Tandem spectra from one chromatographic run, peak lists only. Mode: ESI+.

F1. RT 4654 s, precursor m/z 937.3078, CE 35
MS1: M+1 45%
strong, over 25%: 914.7224, 661.5242, 772.3372, 919.6210, 788.7367, 551.4071, 743.2487, 901.7354, 626.8863, 753.1039.

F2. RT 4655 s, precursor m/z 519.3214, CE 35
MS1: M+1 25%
strong, over 25%: 501.3812, 185.0048. weak, up to 25%: 271.1588, 433.1721, 311.1734, 510.2290.

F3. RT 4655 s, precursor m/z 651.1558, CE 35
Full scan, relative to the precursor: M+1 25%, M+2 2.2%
strong, over 25%: 271.0898, 519.2434. weak, up to 25%: 565.2352, 632.8837, 475.1620, 433.0699, 403.2270.

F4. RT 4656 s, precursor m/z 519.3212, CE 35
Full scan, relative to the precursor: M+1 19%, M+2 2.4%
strong, over 25%: 501.3716, 185.0262. weak, up to 25%: 271.1282, 311.0903, 433.1874.

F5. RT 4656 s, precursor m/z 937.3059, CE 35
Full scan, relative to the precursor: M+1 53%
strong, over 25%: 798.9086, 918.5352, 817.6513, 708.7535, 807.6709, 635.5606, 757.2031, 920.2515, 559.2218, 771.6548.

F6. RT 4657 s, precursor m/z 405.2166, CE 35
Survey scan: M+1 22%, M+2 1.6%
strong, over 25%: 387.2581, 377.2712. weak, up to 25%: 359.2997, 275.2584, 341.3534, 253.1982, 291.3008, 369.3051, 257.1493, 209.1117.

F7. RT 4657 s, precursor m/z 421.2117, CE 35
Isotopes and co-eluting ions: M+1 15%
strong, over 25%: 403.2510, 273.1530. weak, up to 25%: 385.4292, 375.2979, 291.2070, 227.1036, 223.1240, 393.2842, 139.0131, 269.1040.

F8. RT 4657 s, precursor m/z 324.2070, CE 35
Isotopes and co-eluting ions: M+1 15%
strong, over 25%: 268.1084. weak, up to 25%: 212.1187.

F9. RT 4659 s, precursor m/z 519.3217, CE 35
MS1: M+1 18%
strong, over 25%: 501.4564, 185.0001. weak, up to 25%: 271.0959, 311.0998.

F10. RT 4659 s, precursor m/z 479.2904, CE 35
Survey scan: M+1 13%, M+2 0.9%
strong, over 25%: 337.3105. weak, up to 25%: 461.3971.

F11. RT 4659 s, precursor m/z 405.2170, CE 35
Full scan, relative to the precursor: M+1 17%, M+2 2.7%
strong, over 25%: 387.2412, 377.3853. weak, up to 25%: 359.2890, 275.2861, 253.1874, 341.3977, 369.2449, 257.2436, 291.2843, 293.2048.

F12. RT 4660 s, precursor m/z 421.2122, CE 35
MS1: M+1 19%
strong, over 25%: 403.2137, 273.1733. weak, up to 25%: 385.3028, 375.2649, 291.1726, 227.0974, 357.3328, 241.1464, 223.1021, 393.4082.

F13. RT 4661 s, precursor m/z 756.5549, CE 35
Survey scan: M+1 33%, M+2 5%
strong, over 25%: 739.3101, 371.3803, 698.1658, 595.5189, 740.0342, 636.8069, 730.3633, 748.4177. weak, up to 25%: 591.3165, 685.4756.

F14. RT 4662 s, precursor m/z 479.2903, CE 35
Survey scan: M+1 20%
strong, over 25%: 337.2919. weak, up to 25%: 461.2775.

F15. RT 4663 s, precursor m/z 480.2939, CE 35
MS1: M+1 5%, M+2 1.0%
strong, over 25%: 337.3341, 338.3268. weak, up to 25%: 462.3568, 461.3981, 406.4279, 471.0752.

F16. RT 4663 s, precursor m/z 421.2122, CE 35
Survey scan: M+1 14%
strong, over 25%: 403.3347, 385.2490, 273.1818. weak, up to 25%: 375.2479, 291.2311, 402.4292, 227.1206, 241.1270, 357.3181, 275.1648.

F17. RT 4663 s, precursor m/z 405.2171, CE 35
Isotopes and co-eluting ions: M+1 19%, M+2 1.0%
strong, over 25%: 387.2429, 377.2871. weak, up to 25%: 359.2365, 275.1929, 253.1610, 341.2650, 257.1723, 369.3095, 227.0691, 293.1885.

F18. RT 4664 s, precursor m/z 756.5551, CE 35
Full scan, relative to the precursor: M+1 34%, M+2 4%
strong, over 25%: 739.7042, 739.0042, 697.5765, 733.7623, 549.5098, 729.6378, 541.4738, 671.4672, 638.1845, 521.1741.

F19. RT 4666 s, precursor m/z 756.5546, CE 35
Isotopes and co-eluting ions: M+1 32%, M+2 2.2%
strong, over 25%: 739.2133, 500.4847, 697.8228, 683.8003, 692.4122. weak, up to 25%: 444.9454, 595.5767, 496.4043, 666.1657, 552.4988.

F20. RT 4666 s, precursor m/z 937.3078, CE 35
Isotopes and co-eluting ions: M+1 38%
strong, over 25%: 919.4482, 799.0175, 620.4468, 371.2838, 872.9011, 521.3818, 789.7114, 484.3249, 500.3067, 853.5055.

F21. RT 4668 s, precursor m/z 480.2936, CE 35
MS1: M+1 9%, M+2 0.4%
strong, over 25%: 337.2997, 338.3966. weak, up to 25%: 461.2583.

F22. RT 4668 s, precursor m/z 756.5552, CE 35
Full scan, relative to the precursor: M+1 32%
strong, over 25%: 737.7698, 746.7986, 500.3646, 587.8107, 570.1548, 456.9230, 720.6437, 518.2618, 608.4222, 643.4822.

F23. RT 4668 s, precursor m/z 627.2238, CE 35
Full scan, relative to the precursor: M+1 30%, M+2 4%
strong, over 25%: 351.2399, 488.9429. weak, up to 25%: 609.1876, 551.2330, 479.2193, 599.3171, 365.1957, 591.2078, 471.3587, 299.1627.

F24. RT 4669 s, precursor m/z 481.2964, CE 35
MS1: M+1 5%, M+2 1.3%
strong, over 25%: 338.3091, 339.4016, 337.4170. weak, up to 25%: 463.2878, 462.2953, 471.8376.

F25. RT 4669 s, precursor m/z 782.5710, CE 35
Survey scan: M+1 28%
strong, over 25%: 764.5820, 728.4401, 763.6744, 738.1750, 771.2581, 593.0366, 650.1094, 488.4087, 620.0891, 589.0544.

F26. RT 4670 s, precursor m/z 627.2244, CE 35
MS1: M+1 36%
strong, over 25%: 351.1508, 489.0088. weak, up to 25%: 609.0475, 365.2177, 551.3151, 299.1761, 471.2277, 479.0770, 599.2986, 591.2468.

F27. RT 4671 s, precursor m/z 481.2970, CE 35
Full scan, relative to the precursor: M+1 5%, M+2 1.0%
strong, over 25%: 338.3260, 339.3058. weak, up to 25%: 337.3298, 462.2444, 463.3109.

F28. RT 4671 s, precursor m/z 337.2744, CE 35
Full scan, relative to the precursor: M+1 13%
strong, over 25%: 263.2295, 175.1303, 121.0326, 245.3106, 147.0251, 149.0713, 135.1237, 109.0259, 132.9846, 161.1151.

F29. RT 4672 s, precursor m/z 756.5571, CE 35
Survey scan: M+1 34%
strong, over 25%: 738.3461, 496.6033, 726.3013, 725.6547, 412.4264, 345.0887, 692.1015, 724.8091, 308.9997, 713.5993.

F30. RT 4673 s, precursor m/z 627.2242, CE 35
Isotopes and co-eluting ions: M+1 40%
strong, over 25%: 351.1857, 489.0272. weak, up to 25%: 609.1861, 365.1575, 488.2919, 471.3413, 299.1811, 591.3587, 485.1711, 503.2519.

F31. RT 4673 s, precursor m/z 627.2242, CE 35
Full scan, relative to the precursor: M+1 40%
strong, over 25%: 351.1396, 352.1454, 490.1576, 489.1495. weak, up to 25%: 610.3339, 609.1240, 366.2443, 365.2163, 497.1539, 472.2946.

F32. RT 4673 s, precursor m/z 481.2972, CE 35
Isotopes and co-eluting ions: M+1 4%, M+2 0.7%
strong, over 25%: 338.3331. weak, up to 25%: 339.3670, 337.3455, 462.2608, 463.3145, 406.4366.

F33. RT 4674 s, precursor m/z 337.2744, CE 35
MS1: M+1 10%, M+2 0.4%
strong, over 25%: 263.2636, 121.0362, 245.2242, 175.1281, 161.1448, 147.0715, 132.9962, 135.0567, 108.9873, 319.2330.

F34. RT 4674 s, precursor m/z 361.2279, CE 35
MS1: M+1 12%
strong, over 25%: 343.2124. weak, up to 25%: 315.2698, 325.2227, 333.2375, 277.2777, 301.3150, 283.2943, 259.1336, 297.3516, 299.3128.

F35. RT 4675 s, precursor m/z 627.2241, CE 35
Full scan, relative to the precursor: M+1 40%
strong, over 25%: 351.2718, 352.2325, 489.0764, 490.1064, 609.3743. weak, up to 25%: 610.4189, 365.3955, 471.0361, 479.0932, 599.2619.

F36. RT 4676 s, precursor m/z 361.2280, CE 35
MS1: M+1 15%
strong, over 25%: 343.2101. weak, up to 25%: 315.2635, 333.3094, 325.2394, 277.1974, 301.2050, 283.3074, 259.2019, 297.2300, 299.2363.

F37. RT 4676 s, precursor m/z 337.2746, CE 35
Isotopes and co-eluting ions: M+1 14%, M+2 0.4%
strong, over 25%: 263.2120, 245.2964, 120.9745, 147.0604, 135.0062, 161.1635, 132.9939, 109.0654, 149.0757, 175.0955.

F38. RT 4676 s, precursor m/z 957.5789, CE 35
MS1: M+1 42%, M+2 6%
strong, over 25%: 479.3068, 337.2867. weak, up to 25%: 939.5359, 478.5215, 921.4316, 925.8129, 397.1802, 907.1736, 779.6295, 911.7186.

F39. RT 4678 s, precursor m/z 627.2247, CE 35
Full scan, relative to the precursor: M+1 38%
strong, over 25%: 553.2404, 351.2029, 611.4601, 352.1795, 353.1848, 491.1752, 490.2527, 535.2355. weak, up to 25%: 593.2109, 525.2894.

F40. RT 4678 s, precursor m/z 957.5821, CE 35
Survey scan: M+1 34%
strong, over 25%: 479.2474, 337.2888. weak, up to 25%: 868.3049, 877.9963, 827.3584, 934.5416, 610.6615, 938.5732, 881.3046, 863.3165.

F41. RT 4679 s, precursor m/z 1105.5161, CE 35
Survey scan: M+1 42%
strong, over 25%: 975.3247, 873.5500, 576.5016, 911.5802, 483.3131, 721.6902, 1088.7197, 799.3380.

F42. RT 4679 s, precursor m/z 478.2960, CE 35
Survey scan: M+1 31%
strong, over 25%: 451.4844, 435.4659, 419.0883, 268.1601, 319.3022, 419.9513.

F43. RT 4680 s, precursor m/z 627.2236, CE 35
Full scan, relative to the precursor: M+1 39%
strong, over 25%: 352.1296, 553.2416, 351.1747, 611.3527, 353.1731, 490.0689, 597.3398, 535.2764. weak, up to 25%: 610.2055, 481.4609.

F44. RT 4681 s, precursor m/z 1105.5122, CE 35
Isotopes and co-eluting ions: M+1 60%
strong, over 25%: 687.6902, 641.6351, 858.5535, 539.2607, 943.7113, 1087.0966.

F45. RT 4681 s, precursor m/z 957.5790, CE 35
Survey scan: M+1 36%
strong, over 25%: 337.3404, 479.2274. weak, up to 25%: 517.8991, 480.2377, 609.0054, 495.4470, 771.6757, 680.7914, 518.8173, 939.6706.

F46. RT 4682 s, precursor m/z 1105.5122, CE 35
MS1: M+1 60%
strong, over 25%: 616.1357, 792.6803, 708.4198, 900.7466.

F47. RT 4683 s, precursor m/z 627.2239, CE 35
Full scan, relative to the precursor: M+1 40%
strong, over 25%: 352.2742, 351.1578, 353.1841, 553.2454, 601.3735, 491.1673, 611.5040. weak, up to 25%: 473.2549, 610.8470, 490.3688.

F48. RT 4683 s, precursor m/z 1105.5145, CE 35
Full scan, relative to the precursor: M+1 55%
strong, over 25%: 829.3750, 777.3651, 621.3872.

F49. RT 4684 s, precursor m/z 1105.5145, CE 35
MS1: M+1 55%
strong, over 25%: 830.5574, 1087.3606, 919.6448, 1044.1157, 984.8827, 1088.4727. weak, up to 25%: 432.4196.

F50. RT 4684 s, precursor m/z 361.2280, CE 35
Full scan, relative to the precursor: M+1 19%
strong, over 25%: 343.2504, 344.2556. weak, up to 25%: 315.2676, 316.3157, 333.3225, 325.2803, 326.3299, 334.3294, 277.2371, 278.3162.

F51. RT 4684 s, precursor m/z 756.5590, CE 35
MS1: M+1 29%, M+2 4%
strong, over 25%: 738.4738, 500.1233, 371.1352, 399.3262, 725.7344, 690.1089, 518.8832, 496.2385, 684.5988, 520.9443.

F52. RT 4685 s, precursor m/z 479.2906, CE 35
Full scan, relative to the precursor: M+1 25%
strong, over 25%: 337.3348. weak, up to 25%: 461.3045.

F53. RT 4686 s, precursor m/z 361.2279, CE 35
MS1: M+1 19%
strong, over 25%: 343.2549, 344.2461. weak, up to 25%: 315.2825, 333.3006, 316.3002, 325.2588, 326.2780, 334.3235, 277.2090, 278.2456.

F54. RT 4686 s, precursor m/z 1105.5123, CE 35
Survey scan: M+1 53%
strong, over 25%: 907.5576, 455.7110, 969.0018, 980.0327, 1089.5229, 972.5964.

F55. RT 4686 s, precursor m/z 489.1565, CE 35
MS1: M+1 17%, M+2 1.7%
strong, over 25%: 351.2216, 471.2727, 281.1914. weak, up to 25%: 369.0001, 365.2295, 353.0667, 443.2167, 266.1469, 429.3662, 415.1989.

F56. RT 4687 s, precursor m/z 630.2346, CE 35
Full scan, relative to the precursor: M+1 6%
strong, over 25%: 352.2253, 353.2464, 554.3674, 612.3351, 354.0559, 492.0732, 601.4713, 610.8958. weak, up to 25%: 488.4198, 536.1957.

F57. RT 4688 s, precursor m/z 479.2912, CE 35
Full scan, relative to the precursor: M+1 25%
strong, over 25%: 337.3118. weak, up to 25%: 461.2879.

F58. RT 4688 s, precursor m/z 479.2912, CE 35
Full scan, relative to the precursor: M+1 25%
strong, over 25%: 337.3210, 338.3068. weak, up to 25%: 461.2586.

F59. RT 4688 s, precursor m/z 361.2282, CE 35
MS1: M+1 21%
strong, over 25%: 343.2846, 344.2557. weak, up to 25%: 315.3033, 333.3102, 325.2796, 277.2677, 316.3202, 301.3256, 334.4067, 326.3587.

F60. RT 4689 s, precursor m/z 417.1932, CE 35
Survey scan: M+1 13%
strong, over 25%: 399.3458, 333.1774, 389.2855, 169.0205, 355.2695, 241.1835, 319.0152, 203.2100, 245.1598. weak, up to 25%: 329.2843.

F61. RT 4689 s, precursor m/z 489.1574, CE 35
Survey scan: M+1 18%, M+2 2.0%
strong, over 25%: 351.2283, 281.2238, 471.2462. weak, up to 25%: 365.0306, 414.7117, 245.0048, 461.0246, 353.1652, 313.3894, 429.4677.

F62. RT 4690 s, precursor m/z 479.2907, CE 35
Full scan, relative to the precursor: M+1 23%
strong, over 25%: 337.3031. weak, up to 25%: 461.2316.

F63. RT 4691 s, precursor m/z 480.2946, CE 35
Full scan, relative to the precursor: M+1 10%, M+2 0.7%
strong, over 25%: 337.3292, 338.2810. weak, up to 25%: 461.3075, 462.3120.

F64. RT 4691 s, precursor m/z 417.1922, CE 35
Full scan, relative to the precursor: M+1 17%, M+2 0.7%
strong, over 25%: 333.1714, 399.3426, 169.0206, 389.3219, 227.0824, 203.1468, 329.2886, 245.2267, 241.1599, 357.2347.

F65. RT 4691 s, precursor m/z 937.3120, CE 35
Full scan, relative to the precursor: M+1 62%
strong, over 25%: 817.3818, 840.2482, 883.8676, 799.6948, 681.3795, 554.2852, 735.6273, 678.0614, 893.0560, 886.3957.

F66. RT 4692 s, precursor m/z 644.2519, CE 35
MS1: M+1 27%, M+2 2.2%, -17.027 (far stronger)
strong, over 25%: 351.1893, 626.8710, 488.9601. weak, up to 25%: 625.6395, 607.9094, 609.1010, 485.1216, 541.7802, 503.1845, 455.3567.

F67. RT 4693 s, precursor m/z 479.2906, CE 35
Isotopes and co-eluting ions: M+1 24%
strong, over 25%: 337.2815, 338.3513. weak, up to 25%: 461.2579, 462.3402.

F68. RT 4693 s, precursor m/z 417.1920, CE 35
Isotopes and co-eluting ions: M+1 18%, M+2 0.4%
strong, over 25%: 399.2216, 333.2694, 389.3247, 169.0724, 355.1924, 203.0906, 245.2260, 329.2546, 241.2099, 337.3577.

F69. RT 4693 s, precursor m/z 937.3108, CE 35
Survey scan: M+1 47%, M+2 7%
strong, over 25%: 918.6354, 799.7769, 799.0344, 635.0308, 877.5244, 351.2429, 863.5099, 816.4151, 673.4930, 817.1424.

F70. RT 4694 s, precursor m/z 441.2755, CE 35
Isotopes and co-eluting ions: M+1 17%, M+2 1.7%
strong, over 25%: 423.2902, 299.3570. weak, up to 25%: 367.9318, 320.0604, 295.1715, 355.3581, 269.1466, 379.3628, 395.6587, 357.3093.

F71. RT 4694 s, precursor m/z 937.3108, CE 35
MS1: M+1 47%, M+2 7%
strong, over 25%: 633.3068, 799.6652, 618.3370, 769.6333, 421.3469, 844.7142, 781.5795, 754.5206, 798.8782, 771.3682.

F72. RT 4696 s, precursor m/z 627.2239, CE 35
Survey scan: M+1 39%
strong, over 25%: 351.1520, 489.1196. weak, up to 25%: 609.0897, 365.1525, 471.2195, 488.3408, 299.0934, 591.2950, 485.1155, 506.1509.

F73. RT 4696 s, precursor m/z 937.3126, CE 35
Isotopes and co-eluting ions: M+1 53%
strong, over 25%: 918.5788, 679.4417, 749.4903, 634.2354, 864.4534, 857.0239, 920.2101. weak, up to 25%: 746.5934, 681.2820, 558.3492.

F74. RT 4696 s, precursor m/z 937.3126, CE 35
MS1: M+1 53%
strong, over 25%: 807.3914, 818.2857, 782.1851, 776.5428, 695.3222, 763.2479, 920.1633, 891.9359, 894.3616, 621.2477.

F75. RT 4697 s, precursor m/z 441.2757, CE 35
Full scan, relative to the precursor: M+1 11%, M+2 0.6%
strong, over 25%: 423.2166, 299.3145. weak, up to 25%: 379.1488, 394.0729, 409.2469, 375.4376, 377.4187, 267.2570, 233.1311, 406.3765.

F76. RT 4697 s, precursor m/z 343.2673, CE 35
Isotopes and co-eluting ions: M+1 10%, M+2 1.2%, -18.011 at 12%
strong, over 25%: 325.2794. weak, up to 25%: 315.3489, 307.3286.

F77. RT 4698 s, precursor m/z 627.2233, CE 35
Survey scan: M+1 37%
strong, over 25%: 351.1429, 489.0218. weak, up to 25%: 609.3881, 365.1895, 488.2980, 608.7760, 506.0792, 471.2457, 299.1711, 591.2510.

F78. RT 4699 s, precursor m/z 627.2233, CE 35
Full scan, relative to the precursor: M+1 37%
strong, over 25%: 351.1959, 352.2503, 490.0745, 610.3715, 488.9990. weak, up to 25%: 609.2897, 486.1427, 497.3180, 479.2111, 480.2998.

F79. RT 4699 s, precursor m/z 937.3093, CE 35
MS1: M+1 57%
strong, over 25%: 660.3607, 920.0151, 817.0522, 832.2808, 662.5233, 755.4131, 760.4693, 861.3712, 614.4844, 713.6147.

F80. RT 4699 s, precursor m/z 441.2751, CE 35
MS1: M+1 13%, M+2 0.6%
strong, over 25%: 299.2834, 423.1256. weak, up to 25%: 409.2921, 368.0080, 224.0408, 383.2015, 292.6880, 385.9453, 366.2935, 392.4550.

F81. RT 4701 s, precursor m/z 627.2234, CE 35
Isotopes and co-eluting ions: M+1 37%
strong, over 25%: 351.1420, 489.1802. weak, up to 25%: 609.3906, 488.5408, 608.6667, 591.2507, 365.2167, 551.1315, 471.2007, 506.2532.

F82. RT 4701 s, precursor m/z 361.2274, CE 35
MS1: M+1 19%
strong, over 25%: 343.2272. weak, up to 25%: 315.2399, 333.2601, 325.3058, 277.2138, 301.3590, 283.2696, 297.2952, 259.2516.

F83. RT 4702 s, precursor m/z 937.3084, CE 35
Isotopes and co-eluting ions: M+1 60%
strong, over 25%: 799.9891, 679.9683, 363.1350, 817.3781, 882.4459, 787.6267, 605.2774, 797.5652, 888.2971, 850.5005.

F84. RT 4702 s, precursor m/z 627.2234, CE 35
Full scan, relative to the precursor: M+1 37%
strong, over 25%: 351.2051, 352.1613, 490.1285, 489.0728, 610.3548. weak, up to 25%: 609.4464, 479.3299, 366.3933, 551.2119, 299.2368.

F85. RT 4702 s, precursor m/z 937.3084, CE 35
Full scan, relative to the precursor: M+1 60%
strong, over 25%: 921.2359, 769.6571, 858.5601, 799.0296, 787.4461, 776.5255, 893.1160, 879.9117, 772.6216, 663.4651.

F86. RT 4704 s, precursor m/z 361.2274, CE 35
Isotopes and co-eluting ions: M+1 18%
strong, over 25%: 343.2220. weak, up to 25%: 315.2840, 333.3923, 325.3680, 277.2618, 301.3327, 259.1816, 283.2402, 297.2914, 319.3134.

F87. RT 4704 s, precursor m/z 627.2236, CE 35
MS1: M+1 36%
strong, over 25%: 352.1173, 351.1520, 490.1599, 610.3095, 488.9690. weak, up to 25%: 609.2419, 552.2628, 472.5322, 592.3905, 600.0449.

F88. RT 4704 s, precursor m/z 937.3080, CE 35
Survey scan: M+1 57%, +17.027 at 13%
strong, over 25%: 787.3466, 921.5180, 799.0371, 920.7372, 769.6110, 894.6111. weak, up to 25%: 840.8511, 393.4339, 887.4718, 383.2748.

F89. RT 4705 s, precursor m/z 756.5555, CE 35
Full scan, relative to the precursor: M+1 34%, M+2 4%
strong, over 25%: 738.4872, 657.6060, 716.0806. weak, up to 25%: 718.1747, 653.0008, 695.6522, 500.4862, 646.3596, 720.4871, 598.5755.

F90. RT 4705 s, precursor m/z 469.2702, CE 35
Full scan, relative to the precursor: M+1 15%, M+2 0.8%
strong, over 25%: 405.2695, 437.2395. weak, up to 25%: 451.2960, 387.2592, 419.2672, 339.3554.

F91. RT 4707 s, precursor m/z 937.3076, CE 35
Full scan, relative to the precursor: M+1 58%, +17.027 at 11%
strong, over 25%: 787.4340, 769.6475, 772.3737, 920.0819. weak, up to 25%: 819.4844, 933.5801, 862.3917, 809.0059, 663.1035, 543.3265.

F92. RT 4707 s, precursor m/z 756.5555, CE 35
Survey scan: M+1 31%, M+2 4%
strong, over 25%: 738.0782, 478.4385, 373.0333, 577.1498, 658.4140, 710.4643, 680.2978, 441.3557, 720.4572, 542.5688.

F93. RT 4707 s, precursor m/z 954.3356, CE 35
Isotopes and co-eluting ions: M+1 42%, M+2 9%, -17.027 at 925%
strong, over 25%: 809.1986, 823.2427, 811.7418, 814.5334, 935.5544, 640.5523, 891.4739, 816.1493, 759.5069, 900.4250.

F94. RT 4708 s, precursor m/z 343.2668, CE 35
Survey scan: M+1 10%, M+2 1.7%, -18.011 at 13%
strong, over 25%: 325.2000. weak, up to 25%: 307.3165.

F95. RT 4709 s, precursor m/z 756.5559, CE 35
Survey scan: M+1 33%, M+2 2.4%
strong, over 25%: 738.4240, 538.8950, 729.8559, 615.3358, 500.5094, 558.4335, 322.1132, 425.0544, 635.8030, 626.4583.

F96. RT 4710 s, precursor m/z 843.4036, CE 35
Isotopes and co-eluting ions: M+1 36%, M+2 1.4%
strong, over 25%: 713.3541. weak, up to 25%: 767.3942, 712.7441, 695.4065, 565.5625, 371.3201, 413.1078, 609.3710, 519.2308, 509.2542.

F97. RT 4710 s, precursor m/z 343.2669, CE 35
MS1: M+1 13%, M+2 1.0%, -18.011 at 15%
strong, over 25%: 325.3029. weak, up to 25%: 307.2985.

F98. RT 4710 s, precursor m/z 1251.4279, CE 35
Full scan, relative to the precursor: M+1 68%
strong, over 25%: 1037.0607, 1112.2312, 1084.4597, 1133.2058, 625.7365, 1207.3975, 873.3568, 1079.5948. weak, up to 25%: 887.6752.

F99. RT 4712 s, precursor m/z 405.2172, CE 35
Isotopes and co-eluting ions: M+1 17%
strong, over 25%: 387.2304, 377.2440. weak, up to 25%: 253.0836, 359.2249, 369.2949, 275.2758, 341.2560, 263.1315, 349.3280, 293.1411.

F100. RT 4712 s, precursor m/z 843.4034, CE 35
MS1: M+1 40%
strong, over 25%: 713.2949. weak, up to 25%: 767.4404, 565.3569, 695.4550, 371.2558, 712.3141, 501.3434, 413.2579, 591.3680, 825.3557.

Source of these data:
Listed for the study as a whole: Petroselinum crispum, blank sample
Mass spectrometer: LTQ-FT (Thermo Fisher Scientific)
This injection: treatment: cultivation shelf grown, 15N labeled; tissue: root; cultivar: Paramount
Study: LC-MS analysis of parsley
Repository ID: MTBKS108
